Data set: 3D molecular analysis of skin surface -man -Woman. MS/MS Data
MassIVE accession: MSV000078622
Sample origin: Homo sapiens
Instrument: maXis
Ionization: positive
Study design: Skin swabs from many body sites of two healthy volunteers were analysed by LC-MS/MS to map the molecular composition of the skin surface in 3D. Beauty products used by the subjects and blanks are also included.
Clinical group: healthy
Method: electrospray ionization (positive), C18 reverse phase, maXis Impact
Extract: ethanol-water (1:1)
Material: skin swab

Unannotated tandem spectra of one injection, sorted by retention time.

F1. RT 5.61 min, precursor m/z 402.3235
idx	mass	RelativeIntensity
1	148.069	78
2	193.151	78
3	211.061	67
4	219.081	72
5	224.882	55
6	234.062	78
7	245.099	55
8	264.113	58
9	295.288	60
10	303.168	73
11	321.218	72
12	334.224	66
13	336.199	66
14	364.332	75
15	384.753	58
16	394.271	78
17	400.216	100
18	400.253	66

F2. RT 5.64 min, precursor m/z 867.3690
idx	mass	RelativeIntensity
1	277.054	7
2	285.116	7
3	307.233	8
4	318.296	7
5	329.186	8
6	345.744	10
7	407.196	8
8	437.183	11
9	438.191	7
10	451.283	7
11	452.061	8
12	453.169	100
13	454.171	28
14	455.164	13
15	458.150	8
16	571.259	7
17	845.304	10
18	865.534	7

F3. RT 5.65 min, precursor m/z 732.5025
idx	mass	RelativeIntensity
1	95.090	7
2	177.051	9
3	210.951	7
4	217.018	6
5	222.037	9
6	252.267	6
7	270.273	9
8	282.283	13
9	318.298	100
10	319.303	9
11	320.306	9
12	372.200	6
13	437.195	17
14	447.077	8
15	450.028	7
16	453.273	6
17	521.210	6
18	680.371	6

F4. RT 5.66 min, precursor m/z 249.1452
idx	mass	RelativeIntensity
1	125.999	47
2	170.025	22
3	170.061	69
4	170.905	25
5	185.115	76
6	203.189	100
7	207.138	53
8	209.949	53
9	220.173	59
10	221.151	61
11	229.067	36
12	247.085	56
13	247.128	73
14	247.169	76

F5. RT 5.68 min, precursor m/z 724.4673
idx	mass	RelativeIntensity
1	109.101	19
2	133.101	15
3	184.066	14
4	204.058	13
5	227.118	17
6	259.110	12
7	261.139	13
8	307.146	13
9	337.123	23
10	343.121	13
11	401.257	16
12	437.193	100
13	438.196	28
14	507.250	15
15	614.328	14
16	640.308	15
17	721.982	14
18	722.405	20

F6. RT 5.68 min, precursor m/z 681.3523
idx	mass	RelativeIntensity
1	125.094	62
2	174.103	38
3	183.057	36
4	222.972	34
5	267.159	35
6	335.215	37
7	337.103	100
8	338.107	45
9	338.228	38
10	348.674	34
11	366.132	34
12	367.149	31
13	374.235	33
14	531.158	39
15	602.570	48
16	666.945	45
17	678.421	48
18	679.341	40

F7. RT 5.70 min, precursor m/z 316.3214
idx	mass	RelativeIntensity
1	96.082	9
2	106.050	23
3	106.095	13
4	107.087	18
5	111.114	10
6	112.947	9
7	121.990	9
8	156.110	11
9	162.211	8
10	218.975	9
11	231.905	10
12	265.252	8
13	265.934	8
14	266.288	12
15	283.284	8
16	300.287	24
17	304.153	13
18	316.322	100

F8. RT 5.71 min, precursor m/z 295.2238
idx	mass	RelativeIntensity
1	83.107	32
2	107.085	44
3	123.118	35
4	125.101	43
5	137.136	33
6	139.040	34
7	149.142	30
8	151.127	37
9	163.121	39
10	253.146	37
11	257.249	100
12	272.206	35
13	277.218	28
14	278.222	49
15	279.199	32
16	279.235	37
17	293.204	32
18	295.225	28

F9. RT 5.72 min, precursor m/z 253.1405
idx	mass	RelativeIntensity
1	115.108	16
2	115.125	3
3	147.097	14
4	153.108	11
5	187.089	19
6	193.971	15
7	219.193	10
8	232.090	13
9	235.138	8
10	251.165	14
11	253.141	100

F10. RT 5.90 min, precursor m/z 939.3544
idx	mass	RelativeIntensity
1	143.086	38
2	183.111	32
3	203.093	33
4	216.912	41
5	239.131	43
6	286.128	39
7	311.125	36
8	312.136	38
9	337.032	34
10	337.108	100
11	365.195	33
12	407.256	36
13	623.323	36
14	627.235	36
15	653.347	37
16	816.128	44
17	914.057	67
18	936.810	38

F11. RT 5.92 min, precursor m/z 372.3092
idx	mass	RelativeIntensity
1	112.868	13
2	150.023	11
3	166.131	10
4	208.153	8
5	251.197	7
6	261.119	8
7	262.117	11
8	277.133	10
9	311.113	8
10	313.234	10
11	314.235	6
12	315.189	9
13	335.189	8
14	343.796	10
15	344.327	9
16	357.232	11
17	368.878	9
18	372.310	100

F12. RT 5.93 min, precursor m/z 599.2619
idx	mass	RelativeIntensity
1	120.085	43
2	136.077	45
3	199.787	40
4	272.291	36
5	290.186	37
6	310.159	39
7	311.124	100
8	337.104	47
9	337.270	70
10	338.117	67
11	395.164	37
12	431.054	41
13	465.146	56
14	509.502	44
15	563.318	39
16	579.288	37
17	583.304	45
18	599.267	99

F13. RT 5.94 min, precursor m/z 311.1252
idx	mass	RelativeIntensity
1	119.043	13
2	120.092	22
3	142.938	43
4	149.090	16
5	153.093	18
6	201.126	16
7	227.062	16
8	235.199	11
9	247.241	14
10	265.223	18
11	275.215	19
12	277.206	17
13	293.215	30
14	294.231	11
15	295.222	13
16	296.294	20
17	309.198	20
18	311.126	100

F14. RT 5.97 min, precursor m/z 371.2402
idx	mass	RelativeIntensity
1	105.068	23
2	113.070	18
3	113.841	24
4	125.096	44
5	127.112	21
6	129.147	22
7	171.103	22
8	201.971	39
9	215.195	20
10	228.135	27
11	245.059	20
12	273.998	17
13	290.179	28
14	308.291	19
15	312.129	19
16	369.261	17
17	369.318	23
18	371.236	100

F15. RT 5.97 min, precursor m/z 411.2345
idx	mass	RelativeIntensity
1	157.101	15
2	231.078	14
3	240.225	14
4	280.194	16
5	297.230	21
6	300.147	17
7	301.182	17
8	305.206	19
9	312.221	15
10	315.168	24
11	334.195	14
12	355.849	19
13	377.259	18
14	396.321	13
15	400.707	19
16	402.690	15
17	409.238	14
18	411.240	100

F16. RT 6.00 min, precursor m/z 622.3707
idx	mass	RelativeIntensity
1	100.956	31
2	195.039	40
3	209.053	31
4	211.778	36
5	227.195	31
6	233.256	31
7	272.110	31
8	284.223	37
9	297.147	32
10	361.424	37
11	363.201	48
12	365.137	100
13	366.144	53
14	369.686	37
15	448.345	36
16	456.324	41
17	579.331	40
18	619.300	60

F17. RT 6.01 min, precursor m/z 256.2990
idx	mass	RelativeIntensity
1	109.103	8
2	135.115	11
3	163.148	12
4	169.029	8
5	178.987	10
6	196.011	11
7	201.169	13
8	203.178	12
9	218.799	12
10	237.184	8
11	239.187	9
12	239.239	10
13	240.232	9
14	256.299	100

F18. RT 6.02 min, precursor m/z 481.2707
idx	mass	RelativeIntensity
1	127.110	22
2	156.082	25
3	170.110	20
4	189.117	21
5	235.147	23
6	267.146	20
7	288.913	19
8	305.136	21
9	316.155	27
10	333.134	30
11	340.670	22
12	355.020	20
13	372.224	27
14	458.768	21
15	460.339	20
16	470.735	28
17	479.290	34
18	481.270	100

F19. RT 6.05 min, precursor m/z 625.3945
idx	mass	RelativeIntensity
1	151.112	40
2	193.118	41
3	314.201	36
4	353.215	37
5	365.130	91
6	366.145	36
7	379.160	47
8	389.838	38
9	437.218	36
10	509.944	42
11	510.304	37
12	522.274	45
13	572.269	46
14	572.583	48
15	579.002	47
16	606.328	50
17	622.689	45
18	623.354	100

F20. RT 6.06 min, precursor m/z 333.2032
idx	mass	RelativeIntensity
1	123.112	29
2	149.057	39
3	193.985	28
4	245.140	25
5	253.167	24
6	258.278	28
7	263.196	24
8	285.143	31
9	286.274	33
10	287.207	35
11	292.156	35
12	315.196	28
13	324.021	24
14	331.154	28
15	331.181	31
16	331.211	24
17	331.331	34
18	333.203	100

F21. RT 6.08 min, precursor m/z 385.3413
idx	mass	RelativeIntensity
1	154.928	24
2	186.127	22
3	193.118	39
4	211.098	26
5	221.122	18
6	258.214	19
7	281.264	19
8	313.168	23
9	319.725	24
10	322.305	38
11	323.251	21
12	346.110	17
13	365.346	23
14	367.374	20
15	377.194	22
16	383.279	17
17	383.357	20
18	385.345	100

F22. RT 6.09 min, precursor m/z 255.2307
idx	mass	RelativeIntensity
1	78.977	82
2	109.097	76
3	110.103	61
4	112.024	80
5	137.131	84
6	153.091	75
7	157.119	67
8	171.171	84
9	177.979	88
10	183.909	63
11	203.189	100
12	209.119	94
13	214.012	75
14	219.211	80
15	220.220	73
16	221.187	67
17	237.229	71
18	253.174	69

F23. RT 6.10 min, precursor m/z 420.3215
idx	mass	RelativeIntensity
1	110.072	73
2	128.952	100
3	179.006	67
4	206.114	60
5	217.156	69
6	311.230	67
7	313.217	50
8	313.665	94
9	327.113	75
10	328.208	81
11	362.231	60
12	365.131	58
13	379.086	58
14	383.170	48
15	385.265	42
16	399.302	63
17	418.291	83
18	420.328	77

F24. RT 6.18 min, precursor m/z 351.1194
idx	mass	RelativeIntensity
1	135.108	11
2	161.118	7
3	209.047	6
4	216.098	7
5	223.784	12
6	244.187	6
7	273.731	10
8	274.294	10
9	287.122	10
10	293.162	8
11	311.171	10
12	322.024	7
13	322.245	10
14	331.301	8
15	337.711	9
16	348.342	7
17	349.185	9
18	351.119	100

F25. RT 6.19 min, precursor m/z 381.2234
idx	mass	RelativeIntensity
1	126.064	29
2	135.055	34
3	143.108	28
4	205.057	29
5	225.057	24
6	266.918	30
7	287.058	39
8	295.219	29
9	304.191	27
10	313.660	25
11	318.271	31
12	339.187	26
13	348.246	35
14	361.253	23
15	365.358	29
16	374.172	32
17	379.324	29
18	381.227	100

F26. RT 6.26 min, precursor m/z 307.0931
idx	mass	RelativeIntensity
1	105.040	20
2	123.083	26
3	175.115	20
4	179.112	25
5	195.101	19
6	201.158	20
7	221.919	21
8	234.781	20
9	237.111	19
10	247.132	20
11	263.200	19
12	264.129	21
13	266.123	27
14	291.193	34
15	292.241	25
16	305.133	19
17	305.220	20
18	307.094	100

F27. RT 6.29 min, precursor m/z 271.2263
idx	mass	RelativeIntensity
1	77.976	72
2	123.119	61
3	127.106	42
4	155.144	70
5	158.965	85
6	217.185	94
7	223.201	55
8	229.218	58
9	231.239	49
10	235.208	85
11	237.083	28
12	237.181	59
13	247.223	44
14	251.235	55
15	253.167	68
16	253.219	100
17	254.218	56
18	269.157	51

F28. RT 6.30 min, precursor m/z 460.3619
idx	mass	RelativeIntensity
1	93.074	21
2	229.070	22
3	236.153	61
4	236.921	25
5	259.169	30
6	301.296	20
7	305.171	24
8	313.284	30
9	317.799	23
10	323.186	20
11	367.149	26
12	383.287	19
13	416.291	20
14	417.115	19
15	440.257	21
16	442.342	37
17	458.299	29
18	460.359	100

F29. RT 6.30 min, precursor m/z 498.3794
idx	mass	RelativeIntensity
1	143.092	24
2	193.040	20
3	204.118	23
4	236.149	25
5	240.154	30
6	261.181	23
7	269.206	24
8	319.227	18
9	373.303	21
10	385.222	27
11	387.181	20
12	387.212	27
13	396.277	22
14	434.238	22
15	481.317	23
16	495.268	25
17	496.340	21
18	498.377	100

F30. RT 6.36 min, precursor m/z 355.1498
idx	mass	RelativeIntensity
1	129.079	25
2	151.112	34
3	158.125	23
4	183.081	24
5	261.233	25
6	267.152	25
7	268.152	34
8	293.215	27
9	295.246	23
10	300.085	30
11	303.227	35
12	309.203	23
13	310.317	24
14	322.242	26
15	335.240	26
16	353.219	43
17	353.277	24
18	355.152	100

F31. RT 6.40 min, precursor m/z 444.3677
idx	mass	RelativeIntensity
1	107.089	14
2	133.105	11
3	165.124	11
4	188.073	11
5	231.220	13
6	244.174	11
7	254.032	13
8	272.219	13
9	274.021	13
10	293.051	14
11	305.219	16
12	323.981	16
13	331.189	14
14	402.186	11
15	427.351	15
16	430.142	13
17	433.728	16
18	444.366	100

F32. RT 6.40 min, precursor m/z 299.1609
idx	mass	RelativeIntensity
1	108.089	16
2	121.102	15
3	147.861	24
4	179.139	22
5	191.170	21
6	196.959	14
7	209.187	16
8	214.880	16
9	221.021	17
10	258.246	15
11	258.889	12
12	279.231	22
13	280.233	16
14	281.207	15
15	282.320	14
16	283.233	32
17	283.262	30
18	299.160	100

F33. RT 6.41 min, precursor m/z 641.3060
idx	mass	RelativeIntensity
1	135.078	16
2	137.131	16
3	145.096	17
4	229.161	16
5	243.165	15
6	251.140	15
7	254.085	21
8	297.236	21
9	327.224	16
10	355.144	15
11	357.134	18
12	365.135	100
13	367.126	16
14	370.286	17
15	439.290	16
16	490.389	18
17	598.034	16
18	623.444	15

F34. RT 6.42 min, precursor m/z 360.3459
idx	mass	RelativeIntensity
1	105.035	11
2	121.104	9
3	137.096	10
4	161.141	11
5	163.078	19
6	164.077	14
7	226.937	9
8	227.054	10
9	249.151	10
10	263.253	11
11	277.227	13
12	299.164	12
13	312.186	12
14	324.325	17
15	325.322	10
16	342.338	19
17	358.152	10
18	360.348	100

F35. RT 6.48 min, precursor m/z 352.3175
idx	mass	RelativeIntensity
1	106.984	40
2	107.071	100
3	187.029	36
4	201.166	73
5	209.174	32
6	209.234	42
7	218.084	19
8	219.273	39
9	227.063	34
10	228.065	41
11	238.799	39
12	245.043	14
13	275.271	22
14	295.267	33
15	310.311	33
16	310.349	41
17	313.289	58

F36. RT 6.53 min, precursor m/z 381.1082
idx	mass	RelativeIntensity
1	86.103	15
2	257.137	29
3	260.034	4
4	276.071	38
5	297.216	18
6	297.247	18
7	340.189	13
8	363.220	25
9	378.187	25
10	379.140	22
11	379.167	31
12	379.243	17
13	381.109	100

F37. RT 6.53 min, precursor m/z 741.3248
idx	mass	RelativeIntensity
1	95.084	6
2	113.930	7
3	131.079	7
4	133.103	6
5	142.938	15
6	164.907	6
7	260.127	7
8	327.112	6
9	365.135	7
10	372.100	8
11	398.312	7
12	399.181	100
13	400.184	16
14	401.178	9
15	402.391	18
16	505.351	7
17	581.403	7
18	738.514	7

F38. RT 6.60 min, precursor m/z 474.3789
idx	mass	RelativeIntensity
1	103.038	10
2	118.878	8
3	123.052	10
4	136.086	8
5	194.917	8
6	236.148	27
7	318.693	8
8	338.685	8
9	367.667	7
10	407.155	7
11	437.181	10
12	454.324	8
13	456.374	9
14	471.352	7
15	471.918	8
16	472.217	8
17	472.364	7
18	474.379	100

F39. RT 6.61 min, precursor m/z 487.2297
idx	mass	RelativeIntensity
1	136.923	9
2	142.933	12
3	172.936	7
4	185.136	7
5	227.212	13
6	231.162	7
7	246.856	7
8	256.133	7
9	283.133	7
10	334.089	8
11	375.197	7
12	402.170	7
13	419.182	8
14	445.189	7
15	451.342	7
16	470.303	8
17	485.299	7
18	487.234	100

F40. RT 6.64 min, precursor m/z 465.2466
idx	mass	RelativeIntensity
1	127.076	10
2	193.118	8
3	227.192	8
4	251.185	8
5	257.179	11
6	290.329	8
7	301.220	8
8	312.115	8
9	323.089	8
10	373.719	8
11	385.175	8
12	385.293	100
13	386.295	18
14	421.341	9
15	427.319	10
16	427.846	8
17	431.749	9
18	463.298	17

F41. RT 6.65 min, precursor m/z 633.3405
idx	mass	RelativeIntensity
1	189.114	18
2	199.152	16
3	228.153	17
4	308.256	15
5	337.858	14
6	338.242	18
7	339.158	100
8	340.168	16
9	341.146	18
10	345.211	15
11	360.218	16
12	365.129	29
13	366.135	16
14	385.331	18
15	475.302	19
16	588.016	20
17	631.397	18
18	631.660	19

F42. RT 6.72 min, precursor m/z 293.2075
idx	mass	RelativeIntensity
1	118.132	42
2	131.896	42
3	160.134	27
4	238.071	12
5	249.214	11
6	268.145	32
7	277.210	31
8	293.210	100

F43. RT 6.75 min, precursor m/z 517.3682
idx	mass	RelativeIntensity
1	163.145	30
2	191.118	32
3	221.163	34
4	227.116	31
5	243.941	39
6	244.131	31
7	265.259	38
8	281.254	40
9	315.178	41
10	370.723	44
11	375.201	37
12	381.286	36
13	391.355	40
14	442.020	53
15	470.070	33
16	515.337	68
17	515.739	33
18	517.370	100

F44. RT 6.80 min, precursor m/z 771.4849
idx	mass	RelativeIntensity
1	140.081	14
2	171.069	12
3	189.117	15
4	200.091	12
5	243.129	12
6	247.063	12
7	271.152	12
8	342.247	13
9	379.150	13
10	407.367	12
11	422.191	13
12	501.483	12
13	507.285	18
14	681.393	13
15	685.384	27
16	759.500	15
17	768.153	14
18	771.485	100

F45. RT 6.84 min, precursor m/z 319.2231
idx	mass	RelativeIntensity
1	127.114	15
2	160.008	2
3	166.167	13
4	249.261	8
5	260.136	2
6	275.962	8
7	296.887	13
8	300.309	14
9	309.827	16
10	317.111	16
11	317.212	31
12	319.224	100

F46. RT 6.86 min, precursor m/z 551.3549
idx	mass	RelativeIntensity
1	111.045	4
2	133.085	4
3	156.077	5
4	195.882	4
5	198.854	5
6	199.096	8
7	276.157	5
8	284.830	4
9	303.154	4
10	339.245	4
11	465.242	9
12	466.264	4
13	473.948	4
14	513.716	5
15	519.343	5
16	549.302	4
17	549.341	4
18	551.354	100

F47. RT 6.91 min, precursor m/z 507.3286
idx	mass	RelativeIntensity
1	135.118	4
2	142.050	5
3	165.124	4
4	171.059	4
5	175.112	4
6	183.068	5
7	232.129	4
8	243.121	6
9	271.164	8
10	298.845	4
11	339.287	4
12	348.165	4
13	381.189	4
14	423.252	4
15	483.311	6
16	486.300	5
17	496.274	4
18	507.328	100

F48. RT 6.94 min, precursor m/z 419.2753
idx	mass	RelativeIntensity
1	133.083	13
2	137.096	12
3	149.069	11
4	273.182	10
5	281.221	10
6	295.137	10
7	301.179	10
8	309.284	9
9	339.217	9
10	355.343	10
11	367.252	15
12	376.413	12
13	413.239	11
14	417.213	12
15	417.262	11
16	417.343	9
17	417.376	18
18	419.278	100

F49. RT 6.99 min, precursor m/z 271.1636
idx	mass	RelativeIntensity
1	109.100	18
2	176.982	19
3	197.185	25
4	211.066	23
5	227.833	10
6	229.287	4
7	243.194	36
8	255.744	24
9	271.164	100

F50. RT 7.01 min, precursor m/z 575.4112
idx	mass	RelativeIntensity
1	133.103	5
2	151.004	6
3	167.112	5
4	179.066	7
5	197.059	6
6	248.178	6
7	266.154	6
8	309.126	6
9	324.159	6
10	335.229	6
11	365.134	5
12	408.682	5
13	537.313	5
14	541.322	5
15	541.357	10
16	541.849	6
17	549.827	7
18	575.412	100

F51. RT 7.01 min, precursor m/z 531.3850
idx	mass	RelativeIntensity
1	104.061	5
2	132.046	6
3	182.078	7
4	249.151	5
5	258.985	5
6	262.804	5
7	289.159	5
8	385.272	5
9	389.243	5
10	453.793	6
11	492.321	5
12	497.298	5
13	497.816	7
14	506.277	5
15	519.951	8
16	520.514	6
17	529.325	10
18	531.383	100

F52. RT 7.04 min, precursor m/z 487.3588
idx	mass	RelativeIntensity
1	143.084	4
2	147.119	5
3	195.028	4
4	205.151	4
5	271.172	6
6	348.168	5
7	367.702	4
8	376.857	5
9	377.046	5
10	384.721	4
11	412.316	4
12	413.286	5
13	443.264	4
14	453.314	5
15	453.780	4
16	477.451	5
17	485.284	4
18	487.358	100

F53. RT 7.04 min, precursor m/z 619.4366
idx	mass	RelativeIntensity
1	251.090	4
2	255.232	6
3	279.161	4
4	300.940	4
5	309.154	4
6	319.228	6
7	330.182	5
8	341.114	4
9	377.231	5
10	445.315	5
11	473.359	5
12	485.084	5
13	578.287	6
14	587.638	4
15	601.679	4
16	603.409	5
17	612.438	4
18	619.437	100

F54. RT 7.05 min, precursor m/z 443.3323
idx	mass	RelativeIntensity
1	123.118	4
2	133.098	4
3	215.122	4
4	242.175	4
5	289.935	4
6	296.136	4
7	299.261	4
8	327.155	4
9	351.199	5
10	360.270	4
11	369.245	4
12	378.183	4
13	409.278	4
14	418.392	4
15	420.128	4
16	429.213	4
17	440.369	4
18	443.332	100

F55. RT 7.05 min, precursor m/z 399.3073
idx	mass	RelativeIntensity
1	115.083	6
2	124.005	7
3	153.058	9
4	171.132	6
5	188.094	10
6	195.787	7
7	235.886	7
8	271.152	8
9	310.005	7
10	310.787	6
11	322.149	8
12	338.242	8
13	354.982	8
14	363.303	11
15	387.216	7
16	397.234	8
17	397.285	7
18	399.306	100

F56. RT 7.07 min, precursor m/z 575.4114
idx	mass	RelativeIntensity
1	121.101	11
2	125.003	7
3	181.126	7
4	183.140	7
5	244.180	7
6	259.171	9
7	277.259	9
8	337.096	7
9	341.279	11
10	349.212	7
11	415.421	7
12	514.361	8
13	543.359	7
14	546.500	8
15	573.314	8
16	573.322	11
17	573.400	7
18	575.409	100

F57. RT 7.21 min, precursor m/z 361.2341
idx	mass	RelativeIntensity
1	107.075	3
2	133.066	4
3	147.073	4
4	173.971	4
5	202.815	5
6	203.876	4
7	223.207	5
8	233.076	4
9	237.868	4
10	265.879	4
11	275.711	4
12	281.087	4
13	309.259	4
14	357.748	4
15	358.264	4
16	359.197	5
17	359.245	4
18	361.235	100

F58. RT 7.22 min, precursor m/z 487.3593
idx	mass	RelativeIntensity
1	112.067	6
2	160.974	7
3	183.009	6
4	209.185	8
5	226.949	6
6	329.193	7
7	330.136	7
8	363.227	6
9	369.119	5
10	374.227	6
11	389.221	6
12	425.301	6
13	431.997	7
14	455.317	5
15	469.302	6
16	473.321	7
17	485.283	6
18	487.361	100

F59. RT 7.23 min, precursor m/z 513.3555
idx	mass	RelativeIntensity
1	104.954	9
2	179.112	10
3	191.175	10
4	243.193	9
5	249.132	11
6	263.127	10
7	285.178	17
8	308.882	11
9	372.246	9
10	386.301	9
11	395.402	11
12	397.280	17
13	435.251	9
14	454.332	9
15	455.311	9
16	455.381	10
17	511.287	11
18	513.355	100

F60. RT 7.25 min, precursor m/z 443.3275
idx	mass	RelativeIntensity
1	203.036	10
2	204.095	6
3	221.172	8
4	225.240	10
5	283.264	8
6	307.226	6
7	358.218	7
8	371.279	7
9	389.303	8
10	399.210	8
11	407.324	11
12	409.343	7
13	425.892	9
14	441.246	7
15	441.318	17
16	441.430	5
17	441.765	10
18	443.331	100

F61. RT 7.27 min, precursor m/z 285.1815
idx	mass	RelativeIntensity
1	104.950	17
2	134.849	20
3	135.117	13
4	223.210	30
5	224.198	16
6	224.219	14
7	236.859	11
8	242.222	15
9	243.224	19
10	247.182	16
11	265.259	16
12	274.839	16
13	283.150	15
14	285.179	100

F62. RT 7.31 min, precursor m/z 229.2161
idx	mass	RelativeIntensity
1	93.944	22
2	95.051	32
3	98.094	28
4	111.080	31
5	117.086	10
6	117.101	28
7	125.132	33
8	132.111	18
9	139.112	10
10	177.146	25
11	177.167	27
12	181.204	33
13	181.796	8
14	191.180	62
15	193.085	27
16	195.178	63
17	223.814	18
18	229.215	100

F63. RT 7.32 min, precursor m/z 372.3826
idx	mass	RelativeIntensity
1	110.974	16
2	180.035	14
3	196.105	16
4	203.891	9
5	292.115	15
6	307.233	14
7	324.325	11
8	324.357	16
9	325.329	12
10	341.298	10
11	354.373	55
12	355.365	22
13	356.394	13
14	357.104	13
15	360.226	11
16	370.260	10
17	370.389	43
18	372.384	100

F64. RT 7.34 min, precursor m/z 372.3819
idx	mass	RelativeIntensity
1	109.099	12
2	227.086	17
3	243.134	16
4	279.225	12
5	306.016	22
6	319.322	12
7	322.657	15
8	323.254	12
9	325.329	13
10	346.921	13
11	348.023	13
12	354.370	33
13	355.361	12
14	369.307	11
15	369.376	11
16	370.304	22
17	370.384	37
18	372.382	100

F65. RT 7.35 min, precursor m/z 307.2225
idx	mass	RelativeIntensity
1	135.081	17
2	171.025	8
3	181.123	10
4	225.261	9
5	240.117	9
6	240.253	10
7	253.141	16
8	257.191	13
9	269.186	14
10	285.160	14
11	293.109	15
12	295.085	12
13	305.129	12
14	305.167	13
15	305.204	14
16	305.233	10
17	305.261	11
18	307.224	100

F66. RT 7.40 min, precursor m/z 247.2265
idx	mass	RelativeIntensity
1	93.065	12
2	99.875	11
3	117.088	10
4	155.849	12
5	159.141	10
6	161.869	13
7	161.889	11
8	178.856	9
9	192.179	9
10	228.863	6
11	229.216	100
12	230.218	15
13	231.229	12
14	231.823	9
15	243.143	14
16	245.077	7
17	245.127	7
18	247.225	29

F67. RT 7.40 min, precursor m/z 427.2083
idx	mass	RelativeIntensity
1	133.053	14
2	144.099	14
3	157.104	10
4	211.165	8
5	273.057	8
6	305.738	9
7	331.215	10
8	334.301	10
9	364.173	9
10	393.363	9
11	402.374	9
12	409.210	9
13	417.477	12
14	424.177	9
15	424.276	10
16	425.218	27
17	425.281	11
18	427.207	100

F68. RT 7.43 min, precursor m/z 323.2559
idx	mass	RelativeIntensity
1	166.131	9
2	181.903	13
3	226.858	11
4	235.293	6
5	247.204	8
6	257.178	6
7	258.095	12
8	271.250	7
9	285.172	10
10	285.272	10
11	303.289	11
12	306.695	10
13	321.139	6
14	321.241	27
15	321.278	8
16	323.254	100

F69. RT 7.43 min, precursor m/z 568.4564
idx	mass	RelativeIntensity
1	101.940	20
2	201.160	20
3	209.121	22
4	270.265	20
5	301.199	23
6	309.203	21
7	334.104	21
8	369.368	21
9	426.184	22
10	428.096	22
11	500.913	27
12	503.236	31
13	565.375	33
14	565.436	49
15	565.471	56
16	566.367	38
17	566.465	22
18	568.458	100

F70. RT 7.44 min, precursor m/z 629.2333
idx	mass	RelativeIntensity
1	105.031	13
2	121.097	14
3	129.948	15
4	165.080	15
5	181.155	15
6	188.977	18
7	251.165	14
8	365.735	16
9	366.325	15
10	366.413	14
11	409.117	16
12	464.262	16
13	507.205	20
14	548.974	15
15	625.551	15
16	627.379	14
17	627.434	13
18	629.235	100

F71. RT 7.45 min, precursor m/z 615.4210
idx	mass	RelativeIntensity
1	139.074	22
2	149.093	28
3	203.053	26
4	272.077	21
5	310.184	34
6	312.189	21
7	317.167	19
8	333.987	22
9	337.145	18
10	366.138	17
11	388.196	19
12	425.301	24
13	445.185	27
14	595.345	19
15	600.279	18
16	612.857	24
17	613.380	34
18	615.418	100

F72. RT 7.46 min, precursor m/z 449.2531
idx	mass	RelativeIntensity
1	174.830	5
2	216.212	6
3	331.214	5
4	333.235	8
5	335.243	6
6	349.197	8
7	363.181	5
8	369.297	100
9	369.436	8
10	370.079	5
11	370.296	17
12	370.336	6
13	371.307	6
14	385.155	5
15	429.308	7
16	447.307	5
17	447.381	7
18	449.254	16

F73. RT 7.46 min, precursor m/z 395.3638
idx	mass	RelativeIntensity
1	93.078	30
2	126.017	30
3	128.169	29
4	146.044	27
5	149.134	28
6	203.183	30
7	205.197	24
8	227.173	30
9	249.267	31
10	275.274	31
11	313.171	26
12	314.013	26
13	333.162	28
14	347.244	24
15	353.360	25
16	377.320	27
17	393.286	35
18	395.361	100

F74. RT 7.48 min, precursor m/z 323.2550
idx	mass	RelativeIntensity
1	75.069	13
2	111.974	38
3	167.001	31
4	193.117	34
5	195.097	41
6	236.210	16
7	281.280	39
8	285.282	27
9	305.101	21
10	321.242	45
11	323.257	100
